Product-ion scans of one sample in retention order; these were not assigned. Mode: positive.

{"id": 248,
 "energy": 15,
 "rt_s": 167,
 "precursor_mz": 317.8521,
 "peak_list": {"261.003": 100, "129.863": 72, "238.872": 51, "118.886": 37, "284.873": 33, "228.839": 30, "297.189": 30, "157.897": 29, "258.854": 28, "217.859": 27, "266.848": 27, "213.842": 24, "194.824": 23, "217.876": 23, "259.072": 23, "237.849": 22, "253.843": 22, "229.888": 22, "178.887": 21, "227.887": 21, "232.823": 21, "257.877": 21, "286.786": 21, "304.907": 20, "256.845": 18, "285.778": 18, "112.902": 17, "144.869": 17}}

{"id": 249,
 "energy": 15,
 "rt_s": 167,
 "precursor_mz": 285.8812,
 "peak_list": {"209.876": 100, "172.862": 27, "209.869": 25, "194.869": 21, "184.906": 19, "132.905": 17, "210.883": 16, "254.921": 16, "248.899": 14, "200.149": 13, "226.897": 13, "192.870": 13, "117.962": 13, "208.880": 13, "212.875": 11, "178.965": 10, "251.901": 10, "159.937": 10, "227.878": 10, "127.907": 9, "156.904": 9, "183.079": 9, "229.888": 9, "191.870": 9, "127.885": 8, "156.867": 8, "197.168": 8, "195.884": 8}}

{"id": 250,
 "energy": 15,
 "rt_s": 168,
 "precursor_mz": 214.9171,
 "peak_list": {"132.908": 100, "116.110": 54, "153.047": 50, "158.890": 50, "196.086": 50, "153.012": 46, "140.959": 42, "135.903": 38, "140.910": 37, "116.934": 36, "146.080": 32, "152.897": 31, "125.072": 27, "148.116": 27}}

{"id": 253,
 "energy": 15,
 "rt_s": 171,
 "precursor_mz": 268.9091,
 "peak_list": {"132.904": 100, "233.864": 91, "128.894": 85, "129.993": 74, "210.877": 56, "144.864": 56, "189.980": 56, "188.161": 54, "260.884": 54, "266.896": 54, "244.884": 42, "210.882": 36, "164.866": 35, "192.884": 35, "206.901": 35, "212.869": 35, "169.857": 34, "207.859": 34, "166.907": 32, "193.951": 32, "122.950": 31, "233.825": 31, "135.005": 30, "140.961": 29, "142.895": 29, "155.868": 29, "211.001": 29, "253.899": 27}}

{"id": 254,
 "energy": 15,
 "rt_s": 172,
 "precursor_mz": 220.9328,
 "peak_list": {"132.904": 100, "145.064": 64, "151.926": 59, "104.960": 56, "174.872": 52, "132.908": 46, "133.910": 42, "219.102": 42, "148.922": 37, "161.890": 34, "188.878": 34, "116.912": 34, "174.887": 32, "121.955": 29, "170.907": 29, "189.025": 29, "148.908": 27, "134.905": 24}}

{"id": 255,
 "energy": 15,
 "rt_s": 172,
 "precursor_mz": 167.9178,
 "peak_list": {"152.084": 100, "122.955": 82, "104.957": 75, "156.975": 68, "109.039": 62, "128.071": 54}}

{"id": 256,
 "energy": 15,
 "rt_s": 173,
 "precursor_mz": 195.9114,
 "peak_list": {"138.954": 100, "152.063": 93, "120.951": 87, "150.913": 78, "156.966": 67, "170.130": 67, "134.903": 55, "138.947": 55, "118.921": 44, "136.048": 44, "164.055": 44, "132.905": 41}}

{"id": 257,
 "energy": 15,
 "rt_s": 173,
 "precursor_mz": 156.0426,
 "peak_list": {"132.900": 100}}

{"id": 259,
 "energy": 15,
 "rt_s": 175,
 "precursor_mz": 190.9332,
 "peak_list": {"135.043": 100, "132.904": 85, "177.842": 27, "141.057": 25, "107.051": 21, "151.917": 21, "188.183": 21, "150.913": 18, "134.890": 17, "115.912": 15, "135.011": 12, "138.896": 11, "164.118": 11}}

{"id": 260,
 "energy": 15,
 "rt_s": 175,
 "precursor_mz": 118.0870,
 "peak_list": {"118.085": 100}}

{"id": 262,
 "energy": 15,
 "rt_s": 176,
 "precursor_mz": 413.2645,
 "peak_list": {"413.268": 100, "413.260": 81, "169.845": 78, "267.849": 78, "249.837": 67, "357.803": 56, "351.779": 52, "356.809": 50, "273.862": 48, "361.809": 45, "326.848": 44, "264.799": 42, "272.817": 42, "292.791": 42, "244.770": 41, "216.863": 40, "234.869": 40, "329.807": 40, "294.843": 38, "380.052": 38, "352.076": 37, "155.992": 34, "273.779": 34, "259.308": 33, "269.855": 33, "128.069": 31, "338.284": 31, "364.769": 31}}

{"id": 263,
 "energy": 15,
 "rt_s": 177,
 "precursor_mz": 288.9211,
 "peak_list": {"128.874": 100, "212.867": 58, "211.870": 51, "210.880": 44, "218.869": 35, "105.046": 32, "210.886": 31, "189.868": 31, "231.874": 31, "215.823": 30, "192.875": 29, "180.002": 28, "224.907": 27, "172.860": 25, "101.013": 24, "201.866": 23, "227.861": 23, "160.838": 22, "246.858": 22, "145.064": 21, "157.895": 21, "229.868": 21, "171.857": 20, "173.868": 20, "202.824": 20, "132.901": 19, "218.944": 19, "210.872": 19}}

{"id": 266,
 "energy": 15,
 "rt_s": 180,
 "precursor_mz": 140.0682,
 "peak_list": {"126.038": 100, "121.969": 42}}

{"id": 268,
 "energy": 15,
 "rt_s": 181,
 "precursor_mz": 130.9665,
 "peak_list": {"113.966": 100, "114.053": 84}}

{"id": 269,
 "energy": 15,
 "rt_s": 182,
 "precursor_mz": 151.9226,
 "peak_list": {"134.096": 100, "136.903": 64}}

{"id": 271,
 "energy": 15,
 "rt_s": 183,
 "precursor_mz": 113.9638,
 "peak_list": {"100.283": 100, "103.219": 92, "101.522": 72}}

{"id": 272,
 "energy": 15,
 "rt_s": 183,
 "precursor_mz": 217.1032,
 "peak_list": {"141.010": 100, "132.903": 43, "155.050": 42, "196.919": 29, "138.903": 28, "111.889": 27, "136.928": 23, "188.919": 23, "132.977": 20, "115.057": 19, "156.870": 19, "116.912": 18, "122.951": 18, "132.908": 18, "158.931": 17}}

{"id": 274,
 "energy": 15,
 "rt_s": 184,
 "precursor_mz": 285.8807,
 "peak_list": {"209.871": 100, "212.873": 34, "209.877": 24, "158.162": 18, "158.881": 16, "167.084": 16, "229.871": 13, "227.881": 13, "134.944": 12, "180.859": 12, "226.899": 11, "190.009": 11, "194.863": 11, "269.156": 10, "207.879": 10, "189.868": 10, "192.874": 10, "247.883": 9, "211.868": 8, "212.880": 8, "130.896": 8, "201.900": 8, "202.915": 8, "228.885": 8, "192.861": 7, "101.040": 7, "112.899": 7, "136.827": 7}}

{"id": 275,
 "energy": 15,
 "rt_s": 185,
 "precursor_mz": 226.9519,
 "peak_list": {"149.908": 100, "132.906": 63, "167.918": 49, "150.913": 44, "141.129": 14, "168.921": 14, "157.180": 13, "196.887": 13, "185.929": 12, "138.908": 11, "159.058": 9, "178.906": 9, "130.913": 9, "185.883": 9, "156.892": 9, "147.881": 9, "149.996": 9, "192.979": 9, "169.862": 8, "184.865": 8, "133.908": 8, "144.908": 7, "154.902": 7, "216.951": 7, "123.009": 7, "178.074": 7, "168.926": 6, "151.904": 6}}

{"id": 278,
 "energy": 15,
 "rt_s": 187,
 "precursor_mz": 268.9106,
 "peak_list": {"141.128": 100, "186.128": 87, "210.877": 80, "199.924": 80, "112.077": 63, "160.917": 61, "250.977": 57, "228.287": 56, "132.901": 52, "171.856": 52, "104.949": 48, "187.883": 48, "209.975": 48, "122.953": 46, "185.886": 46, "188.915": 44, "206.108": 44, "187.944": 41, "209.870": 37, "162.941": 37, "162.908": 35, "204.903": 35, "251.865": 35, "156.894": 33, "120.074": 33, "116.870": 31, "167.932": 30, "192.871": 30}}

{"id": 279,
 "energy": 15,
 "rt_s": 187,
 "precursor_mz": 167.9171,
 "peak_list": {"157.086": 100, "104.948": 74}}

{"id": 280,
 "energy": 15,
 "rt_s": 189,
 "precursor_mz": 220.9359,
 "peak_list": {"133.908": 100, "132.905": 86, "151.922": 49, "207.025": 47, "151.928": 42, "143.076": 37, "129.903": 35, "136.993": 33, "160.929": 30, "182.989": 28, "111.891": 26, "121.952": 26, "133.170": 26, "163.963": 25, "167.084": 25, "132.901": 23}}

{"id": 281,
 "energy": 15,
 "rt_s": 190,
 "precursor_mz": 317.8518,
 "peak_list": {"186.919": 100, "236.854": 73, "271.874": 71, "195.857": 57, "222.078": 55, "260.838": 55, "164.059": 51, "255.953": 49, "163.915": 47, "258.842": 47, "116.957": 45, "192.864": 45, "118.916": 43, "152.894": 43, "262.861": 43, "216.828": 41, "227.831": 41, "133.906": 40, "216.877": 39, "227.883": 39, "248.881": 39, "271.898": 39, "194.870": 37, "203.860": 37, "186.881": 35, "277.910": 33, "206.027": 31, "233.834": 31}}

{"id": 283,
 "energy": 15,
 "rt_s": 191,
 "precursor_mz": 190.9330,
 "peak_list": {"132.905": 100, "107.049": 25, "135.044": 19, "114.048": 14, "134.895": 12, "168.924": 11, "107.055": 10, "150.914": 10, "168.929": 9, "164.079": 7, "189.057": 7, "108.056": 7, "123.053": 7, "138.960": 6, "104.960": 6, "139.852": 6, "173.931": 5, "130.912": 5, "134.922": 5, "122.969": 5, "178.075": 5, "152.904": 5}}

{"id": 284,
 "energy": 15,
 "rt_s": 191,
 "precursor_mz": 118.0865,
 "peak_list": {"118.089": 100}}

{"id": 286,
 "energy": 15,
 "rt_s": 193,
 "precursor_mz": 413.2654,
 "peak_list": {"311.836": 100, "307.776": 89, "246.879": 86, "337.268": 84, "369.824": 80, "265.810": 77, "351.790": 77, "291.764": 70, "256.845": 68, "205.830": 66, "267.859": 64, "276.795": 64, "325.845": 61, "267.809": 50, "302.252": 50, "339.831": 50, "291.750": 48, "348.767": 46, "220.916": 45, "304.361": 41, "392.807": 39, "212.857": 38, "310.758": 38, "337.837": 38, "193.821": 36, "233.798": 36, "293.824": 36, "334.796": 36}}

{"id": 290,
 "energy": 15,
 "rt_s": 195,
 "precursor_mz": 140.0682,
 "peak_list": {"140.065": 100}}

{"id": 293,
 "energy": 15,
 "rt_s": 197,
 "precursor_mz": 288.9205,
 "peak_list": {"211.874": 100, "247.898": 89, "204.099": 83, "238.123": 83, "171.861": 78, "232.900": 77, "174.877": 74, "229.871": 70, "116.931": 67, "225.830": 63, "160.072": 61, "189.869": 59, "162.913": 57, "254.837": 57, "187.852": 54, "231.877": 54, "122.951": 52, "227.882": 52, "232.825": 52, "128.872": 50, "131.880": 48, "209.887": 48, "212.860": 48, "231.864": 48, "142.875": 45, "244.110": 43, "169.876": 41, "196.883": 41}}

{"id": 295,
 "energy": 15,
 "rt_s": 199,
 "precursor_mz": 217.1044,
 "peak_list": {"188.969": 100, "111.890": 74, "118.920": 71, "136.935": 69, "217.102": 68, "175.031": 66, "201.046": 62, "140.910": 52, "191.080": 51, "119.100": 46, "120.957": 46, "112.991": 41, "149.817": 41, "217.107": 41, "160.922": 39, "154.814": 36, "159.007": 36, "116.931": 33, "130.923": 33, "171.078": 31, "172.859": 30, "117.097": 27, "132.904": 26, "124.915": 25, "134.965": 25, "208.120": 25, "134.999": 23}}

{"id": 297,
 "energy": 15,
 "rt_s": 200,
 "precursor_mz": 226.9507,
 "peak_list": {"149.907": 100, "132.903": 45, "150.913": 16, "168.925": 12, "207.895": 11, "150.907": 11, "168.918": 10, "164.950": 9, "192.978": 9, "153.039": 8, "162.969": 8, "167.914": 7, "112.978": 7, "208.942": 7, "156.893": 6, "166.930": 6, "190.933": 5, "169.060": 5, "167.919": 4, "130.907": 4, "151.902": 4, "194.999": 4, "160.155": 4, "151.917": 4, "210.991": 4, "130.032": 4, "120.982": 4, "188.922": 4}}

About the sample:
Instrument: Waters SYNAPT G2-S
